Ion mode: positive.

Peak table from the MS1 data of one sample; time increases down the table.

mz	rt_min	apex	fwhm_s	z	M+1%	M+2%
702.749	19.09	4.7e4	8	-	-	-
350.848	19.11	2.4e5	12	-	-	-
388.803	19.11	2.2e5	12	-	-	-
428.796	19.11	1.7e5	11	-	-	-
328.866	19.11	1.4e5	14	-	-	-
279.159	19.11	9.7e4	85	-	-	-
450.804	19.11	9.5e4	12	-	-	-
596.787	19.11	6.3e4	9	-	-	-
472.786	19.11	6.2e4	11	-	-	-
240.886	19.11	6.1e4	12	-	-	-
534.787	19.11	5.8e4	11	-	-	-
160.893	19.11	5.5e4	23	-	-	-
616.706	19.11	5.1e4	8	-	-	-
144.882	19.11	4.6e4	18	-	-	-
680.768	19.11	4.4e4	9	-	-	-
718.724	19.11	4.4e4	8	-	-	-
618.767	19.11	4.3e4	8	-	-	-
634.742	19.11	4.2e4	11	-	-	-
202.892	19.14	1.9e5	19	-	-	-
80.954	19.14	1.5e5	23	-	-	-
444.770	19.14	1.0e5	12	-	-	-
510.742	19.14	9.9e4	11	-	-	-
428.821	19.14	8.2e4	17	-	-	-
512.805	19.14	7.9e4	9	-	-	-
160.896	19.14	7.2e4	8	-	-	-
574.804	19.14	6.1e4	14	-	-	-
156.946	19.14	5.5e4	28	-	-	-
390.801	19.14	5.2e4	11	-	-	-
284.876	19.14	4.6e4	12	-	-	-
572.742	19.14	4.5e4	8	-	-	-
696.741	19.14	4.4e4	9	-	-	-
734.698	19.14	4.4e4	11	-	-	-
368.819	19.14	4.4e4	23	-	-	-
550.760	19.14	4.4e4	12	-	-	-
243.980	19.14	4.4e4	36	-	-	-
366.821	19.16	1.7e5	17	-	-	-
324.830	19.16	1.1e5	17	-	-	-
115.050	19.16	6.9e4	77	-	-	-
488.760	19.16	6.7e4	15	-	-	-
612.760	19.16	5.3e4	12	-	-	-
650.716	19.16	4.2e4	15	-	-	-
404.777	19.19	1.7e5	17	-	-	-
344.840	19.19	1.4e5	20	-	-	-
244.883	19.19	9.6e4	20	-	-	-
526.716	19.19	8.5e4	15	-	-	-
466.778	19.19	8.2e4	17	-	-	-
528.779	19.19	7.6e4	17	-	-	-
590.779	19.19	6.6e4	20	-	-	-
164.898	19.19	5.8e4	25	-	-	-
406.775	19.19	5.4e4	15	-	-	-
504.735	19.19	5.3e4	23	-	-	-
340.804	19.22	8.9e4	23	-	-	-
544.753	19.22	8.0e4	33	-	-	-
460.744	19.22	7.6e4	37	-	-	-
160.908	19.22	7.3e4	19	-	-	-
160.894	19.22	6.9e4	25	-	-	-
160.907	19.22	6.2e4	12	-	-	-
202.180	19.22	4.9e4	74	-	-	-
422.749	19.22	4.8e4	33	-	-	-
566.734	19.22	4.5e4	20	-	-	-
766.645	19.22	4.3e4	33	-	-	-
338.806	19.24	3.2e5	25	-	-	-
260.857	19.24	2.5e5	23	-	-	-
382.795	19.24	2.0e5	29	-	-	-
218.866	19.24	1.8e5	22	-	-	-
360.813	19.24	1.6e5	23	-	-	-
444.796	19.24	1.0e5	26	-	-	-
482.752	19.24	6.6e4	34	-	-	-
628.734	19.24	6.3e4	22	-	-	-
542.690	19.24	6.2e4	34	-	-	-
728.690	19.24	4.8e4	29	-	-	-
232.842	19.27	2.6e5	22	-	-	-
276.831	19.27	2.6e5	23	-	-	-
420.751	19.27	1.2e5	33	-	-	-
138.920	19.27	1.0e5	23	-	-	-
644.708	19.27	7.7e4	31	-	-	-
234.840	19.27	7.2e4	20	-	-	-
520.709	19.27	5.7e4	31	-	-	-
606.753	19.29	7.5e4	33	-	-	-
560.726	19.29	6.7e4	29	-	-	-
384.793	19.29	6.2e4	26	-	-	-
262.855	19.29	5.6e4	23	-	-	-
322.857	19.29	5.6e4	23	-	-	-
558.663	19.29	5.0e4	29	-	-	-
314.787	19.34	3.5e5	23	-	-	-
354.780	19.34	2.1e5	29	-	-	-
398.769	19.34	1.6e5	29	-	-	-
180.872	19.34	1.2e5	23	-	-	-
370.753	19.34	8.7e4	22	-	-	-
356.778	19.34	8.4e4	28	-	-	-
278.829	19.34	8.0e4	22	-	-	-
622.726	19.34	7.8e4	28	-	-	-
176.868	19.34	6.2e4	19	-	-	-
176.869	19.34	5.7e4	16	-	-	-
378.785	19.34	5.5e4	22	-	-	-
338.831	19.34	5.4e4	23	-	-	-
498.726	19.34	5.1e4	26	-	-	-
682.663	19.34	4.9e4	29	-	-	-
172.919	19.34	4.8e4	36	-	-	-
362.811	19.34	4.4e4	22	-	-	-
376.787	19.37	1.4e5	22	-	-	-
316.785	19.37	1.3e5	25	-	-	-
460.770	19.37	1.1e5	28	-	-	-
436.725	19.37	8.4e4	28	-	-	-
660.682	19.37	7.2e4	25	-	-	-
400.767	19.37	5.8e4	29	-	-	-
582.708	19.37	5.6e4	31	-	-	-
195.123	19.37	5.6e4	74	-	-	-
476.718	19.37	5.0e4	33	-	-	-
662.681	19.37	4.3e4	23	1	38	45
598.682	19.37	4.2e4	25	-	-	-
250.051	19.40	2.6e5	46	-	-	-
372.829	19.40	1.3e5	9	-	-	-
90.055	19.40	5.9e4	69	-	-	-
160.909	19.40	5.7e4	22	-	-	-
429.240	19.40	4.9e4	39	-	-	-
149.023	19.42	3.3e5	63	-	-	-
172.133	19.42	1.3e5	72	-	-	-
228.196	19.42	1.1e5	80	-	-	-
476.744	19.42	6.3e4	25	-	-	-
462.768	19.42	4.5e4	26	-	-	-
414.744	19.45	7.1e4	25	-	-	-
217.107	19.45	5.3e4	63	-	-	-
782.619	19.45	5.2e4	28	-	-	-
251.185	19.47	6.0e4	69	-	-	-
638.700	19.47	4.5e4	23	-	-	-
163.133	19.55	5.6e4	69	-	-	-
744.664	19.55	5.1e4	31	-	-	-
244.191	19.66	5.8e4	71	-	-	-
128.954	19.78	3.2e5	8	-	-	-
388.804	19.78	7.2e4	22	-	-	-
428.796	19.81	5.4e4	19	-	-	-
350.848	19.81	5.0e4	20	-	-	-
306.858	19.84	1.5e5	20	-	-	-
129.139	19.86	2.2e5	11	-	-	-
276.195	19.86	1.4e5	77	1	23	-
372.830	19.86	7.7e4	17	-	-	-
226.180	19.86	6.2e4	71	1	18	-
184.920	19.89	1.8e5	17	-	-	-
143.040	19.89	1.3e5	36	-	-	-
164.067	19.91	1.6e5	54	1	15	16
123.040	19.91	1.4e5	57	1	16	19
239.139	19.91	1.3e5	68	-	-	-
202.918	19.91	6.1e4	16	-	-	-
139.018	19.91	5.0e4	40	-	-	-
242.910	19.91	4.9e4	11	-	-	-
197.017	19.94	6.3e4	19	-	-	-
119.040	19.94	4.5e4	36	-	-	-
234.077	19.97	4.5e4	16	-	-	-
